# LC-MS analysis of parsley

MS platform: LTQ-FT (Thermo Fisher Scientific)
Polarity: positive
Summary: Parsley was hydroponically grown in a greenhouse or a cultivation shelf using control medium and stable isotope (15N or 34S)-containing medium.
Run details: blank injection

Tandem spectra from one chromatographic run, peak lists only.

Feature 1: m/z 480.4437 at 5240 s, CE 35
mz:
471.291,463.359,462.310,445.346,444.232,422.668,421.342,420.165,419.272,418.298,406.249,378.403,376.288,367.368,364.263,327.341,241.143,168.984
INTENSITY:
0.16,1.00,0.91,0.32,0.20,0.17,0.14,0.34,0.27,0.14,0.15,0.14,0.32,0.14,0.23,0.15,0.15,0.21

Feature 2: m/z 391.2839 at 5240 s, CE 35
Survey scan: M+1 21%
mz:
375.266,374.354,360.939,357.096,343.370,334.166,316.348,280.064,278.851,261.839,197.153,193.049,167.957,167.013,150.138,149.007,135.050,123.088
INTENSITY:
0.14,0.53,0.11,0.35,0.19,0.28,0.08,0.24,0.10,0.11,0.11,0.07,0.29,0.32,0.30,1.00,0.09,0.19

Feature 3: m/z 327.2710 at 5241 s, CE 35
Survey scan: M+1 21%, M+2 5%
mz:
311.146,293.227,255.107,252.911,250.858,183.036,174.816
INTENSITY:
1.00,0.06,0.12,0.25,0.08,0.04,0.07

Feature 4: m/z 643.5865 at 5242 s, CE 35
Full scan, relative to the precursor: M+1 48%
mz:
625.742,625.052,613.303,607.567,606.830,573.685,531.667,515.303,499.448,497.558,441.711,439.076,431.531,391.219,337.128,327.177,309.292,269.024
INTENSITY:
1.00,0.33,0.27,0.31,0.22,0.32,0.31,0.24,0.38,0.48,0.40,0.36,0.22,0.25,0.35,0.28,0.24,0.22

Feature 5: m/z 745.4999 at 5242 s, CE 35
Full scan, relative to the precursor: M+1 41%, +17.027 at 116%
mz:
728.880,727.326,709.988,701.678,685.719,643.872,615.662,573.534,541.201,471.268,455.322,407.263,366.170,345.258,279.768,278.997,271.066,254.894
INTENSITY:
0.15,1.00,0.50,0.23,0.52,0.15,0.17,0.74,0.20,0.28,0.16,0.26,0.14,0.21,0.19,0.32,0.15,0.22

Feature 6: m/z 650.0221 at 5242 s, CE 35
mz:
632.300,631.404,626.311,605.453,592.494,589.497,549.348,545.556,489.398,477.289,475.457,447.387,403.227,375.296,333.286,309.224,290.172,221.218
INTENSITY:
0.47,1.00,0.36,0.24,0.30,0.51,0.21,0.24,0.32,0.26,0.28,0.41,0.46,0.29,0.25,0.23,0.22,0.22

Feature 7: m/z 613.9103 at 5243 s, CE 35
mz:
596.585,595.432,583.123,567.675,555.272,553.804,483.396,481.235,467.107,439.509,411.230,368.915,337.212,311.155,293.106,282.181,237.121,208.942
INTENSITY:
0.25,1.00,0.26,0.28,0.36,0.22,0.30,0.26,0.34,0.23,0.24,0.38,0.28,0.27,0.23,0.36,0.44,0.31

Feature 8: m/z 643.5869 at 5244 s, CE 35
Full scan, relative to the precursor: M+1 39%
mz:
625.659,625.059,605.519,585.324,583.545,569.511,525.196,519.833,513.284,511.490,499.075,469.070,421.277,351.150,349.059,343.119,310.208,267.183
INTENSITY:
1.00,0.80,0.30,0.63,0.63,0.28,0.41,0.33,0.28,0.37,0.59,0.31,0.29,0.42,0.32,0.30,0.41,0.39

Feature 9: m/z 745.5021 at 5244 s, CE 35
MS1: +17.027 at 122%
mz:
728.983,727.989,714.114,710.919,710.182,702.303,699.810,693.407,686.763,657.731,651.363,570.742,556.231,514.351,466.056,459.380,411.271,317.081
INTENSITY:
1.00,0.79,0.90,0.33,0.52,0.82,0.48,0.41,0.86,0.37,0.65,0.87,0.37,0.95,0.38,0.34,0.53,0.73

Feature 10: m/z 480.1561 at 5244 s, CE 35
mz:
471.061,463.210,462.352,461.238,444.447,432.249,425.753,422.276,421.340,419.328,403.281,392.223,391.215,347.708,334.863,307.313,279.155,249.233
INTENSITY:
0.18,0.17,0.92,1.00,0.19,0.26,0.13,0.32,0.42,0.30,0.16,0.17,0.22,0.22,0.31,0.55,0.17,0.25

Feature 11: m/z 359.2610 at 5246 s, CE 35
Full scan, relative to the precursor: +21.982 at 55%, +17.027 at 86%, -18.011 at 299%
mz:
341.292,331.244,271.276,265.150,251.186,247.230
INTENSITY:
1.00,0.06,0.04,0.05,0.14,0.07

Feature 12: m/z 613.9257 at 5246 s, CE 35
mz:
596.172,595.391,585.265,568.359,554.417,553.412,517.054,497.676,496.948,482.833,458.455,423.096,353.339,327.073,325.390,309.046,297.205,237.160
INTENSITY:
0.65,1.00,0.16,0.21,0.21,0.52,0.17,0.15,0.19,0.17,0.19,0.16,0.20,0.18,0.33,0.16,0.22,0.25

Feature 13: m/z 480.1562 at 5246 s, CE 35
mz:
462.450,461.531,445.443,443.985,436.374,434.113,422.335,421.429,419.388,406.213,398.936,392.439,338.213,318.970,246.211,242.930,209.104,193.182
INTENSITY:
1.00,0.65,0.12,0.13,0.20,0.20,0.15,0.49,0.14,0.10,0.12,0.10,0.14,0.20,0.12,0.11,0.10,0.11

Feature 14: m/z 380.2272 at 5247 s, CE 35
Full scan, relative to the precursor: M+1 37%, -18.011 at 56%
mz:
377.986,363.293,362.334,361.162,344.416,343.748,324.319,321.189,320.371,280.157,261.048,211.959,199.202,198.217,197.140,196.064,185.978,171.120
INTENSITY:
0.06,0.19,1.00,0.15,0.10,0.15,0.09,0.09,0.08,0.15,0.06,0.06,0.09,0.13,0.07,0.07,0.07,0.08

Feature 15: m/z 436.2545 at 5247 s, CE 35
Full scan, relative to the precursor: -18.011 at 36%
mz:
418.514,405.142,400.328,392.188,391.051,378.197,377.355,376.437,374.353,347.247,343.132,304.131,281.148,249.062,243.270,179.040,155.204,125.040
INTENSITY:
1.00,0.11,0.16,0.08,0.12,0.11,0.16,0.25,0.09,0.06,0.06,0.09,0.11,0.06,0.06,0.10,0.10,0.07

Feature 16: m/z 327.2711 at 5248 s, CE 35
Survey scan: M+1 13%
mz:
311.166,310.256,292.180,282.192,250.205,214.134
INTENSITY:
0.04,1.00,0.06,0.05,0.06,0.05

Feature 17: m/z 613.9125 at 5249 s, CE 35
mz:
596.421,595.515,582.743,577.840,568.322,553.633,539.330,499.473,483.317,439.025,425.243,388.738,374.990,353.353,351.135,335.287,323.164,309.037
INTENSITY:
0.99,0.95,0.39,0.35,0.38,0.84,0.88,0.68,0.88,0.36,0.68,0.44,0.41,1.00,0.72,0.45,0.56,0.82

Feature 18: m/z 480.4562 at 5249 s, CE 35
mz:
463.466,462.396,448.717,439.162,423.400,421.238,419.864,393.445,392.208,388.422,362.929,320.065,318.212,306.737,304.018,303.320,295.069,163.016
INTENSITY:
0.87,1.00,0.32,0.26,0.26,0.30,0.71,0.27,0.19,0.20,0.24,0.65,0.23,0.21,0.24,0.24,0.19,0.24

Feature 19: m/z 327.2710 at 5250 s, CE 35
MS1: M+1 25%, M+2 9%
mz:
311.283,310.233,282.231,214.189
INTENSITY:
0.05,1.00,0.05,0.04

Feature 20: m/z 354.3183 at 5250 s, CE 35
mz:
336.347,331.008,318.322,313.265,295.118,129.094
INTENSITY:
0.81,0.39,0.05,1.00,0.10,0.05

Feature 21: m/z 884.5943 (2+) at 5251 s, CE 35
mz:
867.299,849.371,353.247
INTENSITY:
1.00,0.04,0.05

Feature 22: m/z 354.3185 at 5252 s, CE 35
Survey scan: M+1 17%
mz:
336.266,331.037,330.400,313.281,295.118
INTENSITY:
0.89,0.53,0.09,1.00,0.13

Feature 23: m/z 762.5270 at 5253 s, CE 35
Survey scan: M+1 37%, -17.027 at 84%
mz:
744.554,719.276,718.161,715.888,654.965,616.622,599.875,590.741,560.021,512.129,504.479,498.509,472.308,470.364,437.012,424.382,421.245,295.052
INTENSITY:
0.81,0.78,0.85,0.43,0.89,0.73,0.61,0.88,0.54,0.42,0.45,0.60,0.42,0.65,0.49,1.00,0.74,0.39

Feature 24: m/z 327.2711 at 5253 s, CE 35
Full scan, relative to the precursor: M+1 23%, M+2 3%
mz:
310.093,292.159,250.272,214.027
INTENSITY:
1.00,0.05,0.08,0.04

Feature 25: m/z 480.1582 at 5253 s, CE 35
mz:
462.408,461.277,421.338,417.475,416.653,407.473,403.419,399.243,391.284,379.313,350.208,337.261,336.347,335.144,324.195,323.207,265.071,194.087
INTENSITY:
0.67,1.00,0.28,0.20,0.17,0.22,0.14,0.20,0.10,0.20,0.14,0.19,0.18,0.11,0.12,0.11,0.28,0.17

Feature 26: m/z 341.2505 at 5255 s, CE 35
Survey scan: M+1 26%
mz:
323.315,305.240,247.228
INTENSITY:
1.00,0.04,0.07

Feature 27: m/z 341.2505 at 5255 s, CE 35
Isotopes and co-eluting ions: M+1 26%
mz:
325.222,307.182
INTENSITY:
1.00,0.07

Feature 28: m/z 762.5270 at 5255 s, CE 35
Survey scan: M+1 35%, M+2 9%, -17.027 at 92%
mz:
745.350,744.504,743.046,732.938,727.233,716.415,673.361,660.652,653.162,631.495,572.000,537.368,528.204,450.331,420.387,401.327,381.952,252.968
INTENSITY:
0.32,1.00,0.48,0.83,0.40,0.26,0.48,0.36,0.29,0.53,0.41,0.41,0.37,0.33,0.75,0.27,0.54,0.31

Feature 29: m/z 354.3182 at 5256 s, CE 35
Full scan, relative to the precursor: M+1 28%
mz:
336.208,331.149,313.183
INTENSITY:
0.82,0.33,1.00

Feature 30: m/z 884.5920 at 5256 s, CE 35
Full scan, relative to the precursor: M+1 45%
mz:
867.368,866.486,755.278,712.482,647.648,636.828,628.893,452.522
INTENSITY:
1.00,0.14,0.05,0.06,0.05,0.05,0.10,0.04

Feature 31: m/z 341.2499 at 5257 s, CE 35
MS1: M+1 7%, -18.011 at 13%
mz:
323.236,247.239
INTENSITY:
1.00,0.05

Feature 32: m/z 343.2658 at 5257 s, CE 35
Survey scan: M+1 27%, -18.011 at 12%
mz:
325.371,324.716,307.272
INTENSITY:
1.00,0.10,0.09

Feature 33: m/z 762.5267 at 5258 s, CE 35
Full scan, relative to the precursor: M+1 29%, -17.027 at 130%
mz:
753.542,744.825,744.127,706.991,695.947,688.703,685.505,649.342,643.975,603.527,577.585,543.123,506.209,402.463,334.208,317.378,268.962,253.269
INTENSITY:
0.46,0.68,0.77,0.35,0.35,0.37,0.32,0.37,0.43,0.49,0.35,0.34,0.40,1.00,0.50,0.46,0.32,0.37

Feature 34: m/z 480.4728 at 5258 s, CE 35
mz:
463.363,462.337,444.235,435.089,423.178,406.349,405.167,384.096,376.338,363.145,332.363,311.211,309.348,265.136,235.177,193.146,185.234,166.891
INTENSITY:
0.47,1.00,0.25,0.14,0.08,0.21,0.15,0.09,0.10,0.11,0.14,0.09,0.13,0.10,0.10,0.10,0.09,0.09

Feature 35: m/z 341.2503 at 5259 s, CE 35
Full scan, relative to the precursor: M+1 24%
mz:
323.321,247.233
INTENSITY:
1.00,0.04

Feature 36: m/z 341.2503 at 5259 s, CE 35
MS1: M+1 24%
mz:
325.302,324.700,307.307,123.099
INTENSITY:
1.00,0.10,0.06,0.05

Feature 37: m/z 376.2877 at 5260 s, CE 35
mz:
366.845,359.297,358.267,341.127,327.194,325.209,318.774,316.323,312.954,288.055,284.350,276.218,264.183,235.992,171.168,157.033,153.099,111.117
INTENSITY:
0.41,1.00,0.77,0.71,0.11,0.15,0.33,0.22,0.12,0.10,0.19,0.14,0.23,0.16,0.22,0.10,0.10,0.13

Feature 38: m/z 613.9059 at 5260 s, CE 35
mz:
597.365,596.112,595.307,579.374,577.887,553.357,525.015,521.711,510.294,483.284,441.266,425.280,409.321,391.186,383.295,281.156,267.044,211.237
INTENSITY:
0.36,0.63,0.78,0.53,1.00,0.81,0.54,0.46,0.41,0.80,0.63,0.44,0.91,0.63,0.83,0.80,0.59,0.37

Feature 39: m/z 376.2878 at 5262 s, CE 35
mz:
359.263,345.144,344.179,341.069,340.337,331.930,330.362,327.150,311.976,299.052,293.249,285.208,255.302,250.145,210.894,201.076,162.940,121.061
INTENSITY:
0.62,0.84,0.41,0.42,1.00,0.35,0.42,0.74,0.81,0.52,0.43,0.48,0.86,0.60,0.33,0.43,0.42,0.58

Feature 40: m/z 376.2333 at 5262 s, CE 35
mz:
359.177,358.303,356.170,345.124,326.754,324.362,319.118,299.260,285.164,227.197,191.013,185.948,162.833,154.898,152.895,151.135,136.980,123.091
INTENSITY:
0.88,1.00,0.13,0.13,0.25,0.13,0.18,0.17,0.27,0.23,0.16,0.13,0.15,0.14,0.13,0.14,0.14,0.14

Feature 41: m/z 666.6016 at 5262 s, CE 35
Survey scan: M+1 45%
mz:
649.544,648.497,647.855,609.520,608.430,606.548,605.420,592.598,586.209,574.372,520.795,510.471,504.455,492.234,421.186,409.459,406.417,342.028
INTENSITY:
0.42,1.00,0.15,0.27,0.26,0.30,0.25,0.17,0.11,0.11,0.13,0.12,0.13,0.12,0.14,0.16,0.22,0.12

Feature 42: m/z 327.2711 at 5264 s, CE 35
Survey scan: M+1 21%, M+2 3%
mz:
311.174,297.176,255.162,252.888,250.937,215.203,213.044,197.116,174.961
INTENSITY:
1.00,0.06,0.08,0.28,0.16,0.05,0.04,0.05,0.06

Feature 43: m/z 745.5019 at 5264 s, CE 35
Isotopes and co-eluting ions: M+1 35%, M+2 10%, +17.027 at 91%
mz:
729.292,727.297,709.247,707.464,702.463,701.633,699.120,689.697,687.344,623.446,597.538,561.527,487.431,455.038,341.252,313.307,307.285,253.050
INTENSITY:
0.34,1.00,0.23,0.21,0.28,0.60,0.42,0.29,0.20,0.26,0.27,0.25,0.32,0.36,0.24,0.27,0.49,0.37

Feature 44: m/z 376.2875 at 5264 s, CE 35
mz:
358.283,340.686,338.347,331.704,330.365,327.244,321.822,310.914,309.181,302.378,253.223,233.185,197.154,176.812,169.045,155.090,136.091,122.962
INTENSITY:
1.00,0.11,0.08,0.10,0.22,0.16,0.15,0.09,0.10,0.10,0.08,0.09,0.08,0.07,0.17,0.09,0.09,0.09

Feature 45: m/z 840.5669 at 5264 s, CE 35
mz:
823.205,711.176,308.931,277.164
INTENSITY:
1.00,0.08,0.07,0.06

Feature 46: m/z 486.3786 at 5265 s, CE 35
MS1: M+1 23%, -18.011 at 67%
mz:
471.119,469.246,468.301,454.733,451.190,440.940,440.047,437.187,423.148,419.362,412.192,409.147,398.217,382.864,255.131,240.962,240.139,151.183
INTENSITY:
0.14,0.17,1.00,0.11,0.20,0.08,0.21,0.23,0.08,0.21,0.10,0.15,0.09,0.10,0.11,0.11,0.08,0.13

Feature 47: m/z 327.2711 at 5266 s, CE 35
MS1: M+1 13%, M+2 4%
mz:
311.139,293.263,283.146,255.071,252.952,250.787,249.166,239.200,182.998,174.901,145.045
INTENSITY:
1.00,0.06,0.06,0.10,0.19,0.15,0.05,0.05,0.05,0.05,0.04

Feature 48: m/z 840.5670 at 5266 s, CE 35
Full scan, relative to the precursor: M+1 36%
mz:
823.340,779.253,735.210,321.220,277.098
INTENSITY:
1.00,0.04,0.04,0.06,0.14

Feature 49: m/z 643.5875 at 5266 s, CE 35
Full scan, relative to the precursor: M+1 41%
mz:
625.347,613.237,609.012,608.352,607.571,555.190,525.400,513.217,503.291,481.448,469.379,459.260,455.383,454.125,379.357,281.266,267.180,237.208
INTENSITY:
1.00,0.33,0.36,0.29,0.24,0.29,0.26,0.48,0.34,0.30,0.27,0.25,0.93,0.23,0.33,0.29,0.35,0.62

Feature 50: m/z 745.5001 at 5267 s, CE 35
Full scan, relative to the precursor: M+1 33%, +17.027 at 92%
mz:
727.325,708.902,700.756,685.242,671.809,663.306,641.521,633.195,631.162,615.378,597.426,573.513,539.193,473.919,471.364,459.367,454.956,230.227
INTENSITY:
1.00,0.14,0.12,0.14,0.15,0.16,0.10,0.24,0.14,0.22,0.17,0.44,0.21,0.11,0.10,0.19,0.10,0.13

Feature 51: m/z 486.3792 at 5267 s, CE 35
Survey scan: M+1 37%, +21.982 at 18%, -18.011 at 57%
mz:
476.914,469.210,468.388,454.963,444.877,443.262,440.127,436.972,428.103,426.156,423.175,409.035,395.234,379.266,333.216,298.292,267.100,211.165
INTENSITY:
0.12,0.39,1.00,0.22,0.31,0.12,0.42,0.31,0.12,0.09,0.15,0.13,0.10,0.11,0.09,0.15,0.13,0.11

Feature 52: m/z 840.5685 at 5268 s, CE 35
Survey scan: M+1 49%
mz:
823.314,779.257,711.386,321.223,277.121
INTENSITY:
1.00,0.06,0.05,0.05,0.11

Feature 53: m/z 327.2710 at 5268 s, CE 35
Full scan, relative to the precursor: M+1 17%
mz:
312.099,311.138,297.343,293.167,283.166,255.051,252.987,250.846,249.294,227.003,215.148,196.993,183.057,174.902,171.141,157.048
INTENSITY:
0.04,1.00,0.07,0.05,0.05,0.15,0.33,0.17,0.07,0.04,0.08,0.11,0.08,0.06,0.04,0.05

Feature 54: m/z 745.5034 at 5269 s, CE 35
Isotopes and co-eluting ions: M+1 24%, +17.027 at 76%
mz:
728.016,727.195,709.435,671.544,656.993,645.628,643.746,615.064,601.542,574.316,573.435,547.194,385.319,365.354,329.089,311.099,237.093,209.017
INTENSITY:
0.14,1.00,0.31,0.12,0.19,0.15,0.15,0.18,0.14,0.11,0.43,0.19,0.19,0.13,0.12,0.16,0.23,0.20

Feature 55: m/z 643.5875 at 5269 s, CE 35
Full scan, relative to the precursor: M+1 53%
mz:
625.299,611.257,599.555,547.290,539.522,489.578,483.068,451.394,449.450,430.928,411.318,395.385,371.910,367.011,363.371,354.902,325.214,281.007
INTENSITY:
1.00,0.48,0.25,0.26,0.31,0.25,0.44,0.57,0.30,0.47,0.39,0.25,0.28,0.39,0.51,0.26,0.33,0.27

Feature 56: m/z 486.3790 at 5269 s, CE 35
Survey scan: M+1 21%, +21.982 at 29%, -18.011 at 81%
mz:
481.118,469.174,468.302,455.188,451.020,444.807,440.235,437.138,423.085,419.302,400.137,396.211,368.391,348.198,313.230,297.216,278.990,252.007
INTENSITY:
0.08,0.77,1.00,0.50,0.29,0.28,0.38,0.13,0.07,0.24,0.11,0.08,0.09,0.14,0.12,0.10,0.13,0.07

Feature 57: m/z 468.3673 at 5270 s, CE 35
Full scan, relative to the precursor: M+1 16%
mz:
451.255,450.395,298.186,280.235,263.284,245.211,189.231,170.033,163.090
INTENSITY:
0.05,0.16,0.12,1.00,0.62,0.41,0.04,0.06,0.04

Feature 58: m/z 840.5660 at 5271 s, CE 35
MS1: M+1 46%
mz:
824.174,804.982,781.640,780.475,711.979,623.790,573.495,442.250
INTENSITY:
1.00,0.04,0.05,0.09,0.09,0.08,0.04,0.04

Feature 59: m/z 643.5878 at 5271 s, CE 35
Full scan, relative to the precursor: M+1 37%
mz:
625.380,607.915,601.940,597.547,585.277,555.448,544.726,511.164,459.150,455.218,439.460,435.059,429.300,397.303,395.429,349.316,339.292,221.138
INTENSITY:
0.41,0.76,0.41,0.65,0.54,0.73,0.42,1.00,0.48,0.72,0.56,0.43,0.49,0.54,0.43,0.52,0.50,0.41

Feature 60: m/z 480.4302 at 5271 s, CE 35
mz:
463.264,462.189,449.265,444.538,439.132,434.271,431.518,422.658,406.372,405.356,393.319,308.204,293.275,284.357,245.860,238.179,181.115,172.956
INTENSITY:
0.14,1.00,0.12,0.15,0.32,0.12,0.20,0.13,0.40,0.21,0.24,0.15,0.15,0.16,0.11,0.15,0.13,0.11

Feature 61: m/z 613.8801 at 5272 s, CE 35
mz:
596.472,595.243,578.281,569.420,553.303,525.462,423.314,409.089,388.892,381.266,367.113,351.288,311.035,295.038,239.231,225.030,223.220,203.045
INTENSITY:
0.41,1.00,0.55,0.37,0.75,0.51,0.72,0.54,0.40,0.57,0.51,0.37,0.39,0.35,0.46,0.34,0.35,0.43

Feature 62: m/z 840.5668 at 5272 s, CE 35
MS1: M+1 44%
mz:
824.342,823.233,711.915,692.158,615.380,597.464,475.566,439.314,428.192,278.186,277.135
INTENSITY:
1.00,0.12,0.06,0.05,0.14,0.04,0.04,0.05,0.04,0.05,0.06

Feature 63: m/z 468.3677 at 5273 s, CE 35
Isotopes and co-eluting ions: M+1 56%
mz:
450.458,449.730,408.376,298.220,280.327,263.272,245.245,189.202,163.059,152.891,147.155
INTENSITY:
0.15,0.06,0.06,0.25,1.00,0.81,0.49,0.06,0.06,0.04,0.04

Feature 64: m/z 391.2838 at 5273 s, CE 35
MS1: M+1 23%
mz:
375.298,374.310,363.913,350.230,346.255,345.053,342.706,334.205,332.104,328.809,295.330,279.948,278.709,261.229,250.172,166.963,150.001,148.972
INTENSITY:
0.22,0.95,0.15,0.12,0.12,0.13,0.16,0.32,0.29,0.25,0.11,0.74,0.43,0.16,0.20,0.52,0.81,1.00

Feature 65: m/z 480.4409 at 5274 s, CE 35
mz:
463.148,462.358,448.223,445.323,444.427,439.269,435.400,434.315,423.382,422.193,420.305,407.086,401.247,376.322,353.317,270.950,265.235,167.035
INTENSITY:
0.46,1.00,0.25,0.20,0.27,0.11,0.13,0.12,0.27,0.16,0.22,0.16,0.12,0.11,0.19,0.12,0.15,0.13

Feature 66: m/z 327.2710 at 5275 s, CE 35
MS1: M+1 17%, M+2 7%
mz:
311.182,310.227,300.202,292.223,282.266,250.207,228.138,213.936
INTENSITY:
0.06,1.00,0.05,0.04,0.06,0.08,0.05,0.05

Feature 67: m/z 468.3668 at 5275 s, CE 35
mz:
451.234,450.305,408.214,298.282,282.147,280.122,263.229,245.195,184.207,163.107,161.072,148.993
INTENSITY:
0.04,0.22,0.04,0.21,0.04,1.00,0.55,0.55,0.04,0.05,0.05,0.06

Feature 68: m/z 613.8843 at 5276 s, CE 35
mz:
596.242,595.321,564.980,557.057,553.400,539.456,533.377,525.274,483.333,453.490,413.343,385.196,383.136,341.743,327.081,253.172,236.988,210.990
INTENSITY:
0.79,1.00,0.31,0.28,0.57,0.33,0.28,0.25,0.40,0.39,0.25,0.36,0.27,0.25,0.27,0.39,0.49,0.31

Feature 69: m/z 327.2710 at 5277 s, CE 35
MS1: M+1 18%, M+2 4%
mz:
311.236,310.267,292.257,282.340,250.232,228.110
INTENSITY:
0.05,1.00,0.06,0.05,0.11,0.04

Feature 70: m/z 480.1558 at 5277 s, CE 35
mz:
463.469,462.481,461.763,445.229,421.323,420.326,419.507,417.444,392.660,382.355,378.451,376.239,365.320,354.298,307.138,278.722,208.982,174.899
INTENSITY:
0.19,1.00,0.79,0.15,0.41,0.20,0.35,0.24,0.16,0.13,0.16,0.16,0.12,0.13,0.16,0.13,0.20,0.13

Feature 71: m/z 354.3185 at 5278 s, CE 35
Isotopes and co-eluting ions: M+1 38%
mz:
336.235,331.034,313.213,295.011
INTENSITY:
0.58,0.44,1.00,0.09

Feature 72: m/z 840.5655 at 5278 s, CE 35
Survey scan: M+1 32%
mz:
832.535,824.261,823.116,781.262,771.231,769.028,736.106,712.449,711.326,681.507,541.951,495.236,463.238,437.419,435.450,278.122,277.222,259.241
INTENSITY:
0.06,1.00,0.11,0.06,0.04,0.04,0.05,0.08,0.14,0.06,0.05,0.06,0.06,0.05,0.04,0.04,0.06,0.10

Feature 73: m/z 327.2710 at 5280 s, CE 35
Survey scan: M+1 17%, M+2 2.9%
mz:
311.112,310.177,308.954,282.181,250.181,228.226,214.055
INTENSITY:
0.05,1.00,0.04,0.06,0.05,0.04,0.04

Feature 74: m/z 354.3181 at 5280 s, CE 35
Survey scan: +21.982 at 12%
mz:
336.223,331.148,313.234,294.808
INTENSITY:
0.82,0.37,1.00,0.06
